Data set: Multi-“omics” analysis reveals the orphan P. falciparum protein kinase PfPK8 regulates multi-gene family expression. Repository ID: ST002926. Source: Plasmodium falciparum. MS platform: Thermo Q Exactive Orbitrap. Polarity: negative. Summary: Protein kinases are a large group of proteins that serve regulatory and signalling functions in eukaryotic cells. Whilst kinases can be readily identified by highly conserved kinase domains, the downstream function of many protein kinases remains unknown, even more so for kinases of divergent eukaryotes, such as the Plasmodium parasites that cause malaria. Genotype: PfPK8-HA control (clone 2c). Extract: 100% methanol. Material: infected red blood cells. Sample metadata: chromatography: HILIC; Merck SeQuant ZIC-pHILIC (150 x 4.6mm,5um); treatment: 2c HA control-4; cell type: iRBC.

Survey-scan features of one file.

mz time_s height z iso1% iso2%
401.369 1574 8.4e5 - - -
368.384 1574 8.2e5 2 61 -
440.885 1574 6.9e5 - - -
791.741 1574 5.7e5 - - -
188.916 1574 4.7e5 - - -
590.815 1574 4.6e5 - - -
314.900 1575 1.4e6 1 6 -
632.793 1575 8.0e5 - - -
738.758 1575 7.3e5 - - -
1014.672 1575 6.3e5 - - -
188.939 1576 4.7e7 1 3 1
228.932 1576 3.8e7 1 3 1
122.968 1576 3.3e7 1 1 1
294.903 1576 2.9e7 1 4 2
206.950 1576 1.2e7 - - -
347.886 1576 1.1e7 - - -
440.860 1576 8.6e6 1 5 4
367.882 1576 8.4e6 1 6 -
140.978 1576 7.6e6 - - -
272.922 1576 2.5e6 - - -
930.689 1576 1.8e6 - - -
559.814 1576 1.2e6 - - -
526.829 1576 6.1e5 - - -
336.900 1576 5.9e5 - - -
771.743 1576 5.1e5 - - -
312.914 1577 6.0e6 - - -
335.899 1577 9.3e5 - - -
96.988 1577 8.5e5 - - -
453.850 1577 6.7e5 - - -
295.405 1577 5.8e5 - - -
802.741 1577 5.1e5 - - -
188.921 1578 6.5e5 - - -
100.992 1579 5.9e5 - - -
204.913 1601 5.3e5 1 3 7
220.887 1606 6.7e5 1 3 -
100.964 1615 7.6e5 - - -
236.861 1618 9.2e6 1 3 22
374.773 1618 1.3e6 1 3 35
430.739 1618 5.4e5 - - -
398.818 1618 5.0e5 1 8 -
154.915 1619 3.8e6 1 1 15
198.905 1619 3.8e6 1 3 15
336.817 1619 2.1e6 1 5 30
292.828 1619 1.4e6 - - -
260.906 1619 1.2e6 - - -
436.774 1619 1.1e6 1 5 37
216.916 1619 1.1e6 1 2 16
116.960 1620 2.2e7 1 1 7
160.949 1620 1.4e7 1 3 8
298.862 1620 9.9e5 1 4 -
144.954 1621 4.8e5 - - -
293.176 1672 2.7e6 1 19 3
146.966 1674 5.1e5 - - -
171.139 1675 5.9e5 1 12 -
94.980 1681 1.3e6 - - -
166.054 1682 1.1e6 - - -
114.936 1688 9.8e5 - - -
112.977 1690 4.9e5 - - -
114.936 1695 1.8e6 - - -
109.004 1695 1.2e6 - - -
277.145 1695 6.8e5 1 18 -
213.161 1696 3.6e6 1 12 -
283.240 1696 4.6e5 - - -
225.161 1698 9.4e6 - - -
255.261 1698 7.9e5 1 18 -
269.249 1699 7.3e5 - - -
283.264 1700 7.5e6 1 21 -
514.328 1700 7.2e6 1 24 -
400.253 1700 9.2e5 - - -
227.225 1702 1.2e6 - - -
467.324 1704 7.0e5 - - -
207.012 1704 6.5e5 - - -
678.500 1705 8.5e6 - - -
452.332 1705 8.2e6 1 18 2
399.250 1705 3.8e6 - - -
241.156 1705 1.7e6 - - -
226.165 1705 1.3e6 - - -
326.188 1705 5.1e5 - - -
311.235 1705 4.8e5 - - -
227.172 1706 9.9e5 - - -
367.224 1706 7.7e5 - - -
255.198 1706 6.5e5 - - -
241.217 1707 1.4e6 1 19 -
227.140 1707 5.7e5 - - -
114.936 1708 4.5e6 1 2 47
311.169 1708 2.7e6 1 23 -
143.083 1708 8.3e5 - - -
255.233 1709 5.5e7 1 18 -
451.329 1709 3.0e7 - - -
677.497 1709 2.0e7 - - -
739.498 1709 1.7e7 1 45 12
513.329 1709 1.5e7 - - -
325.184 1709 2.2e6 - - -
679.503 1709 2.1e6 - - -
487.306 1709 2.0e6 - - -
281.249 1709 1.6e6 1 23 -
227.220 1709 1.3e6 - - -
265.148 1709 1.2e6 - - -
200.174 1709 7.8e5 - - -
279.233 1710 3.1e6 - - -
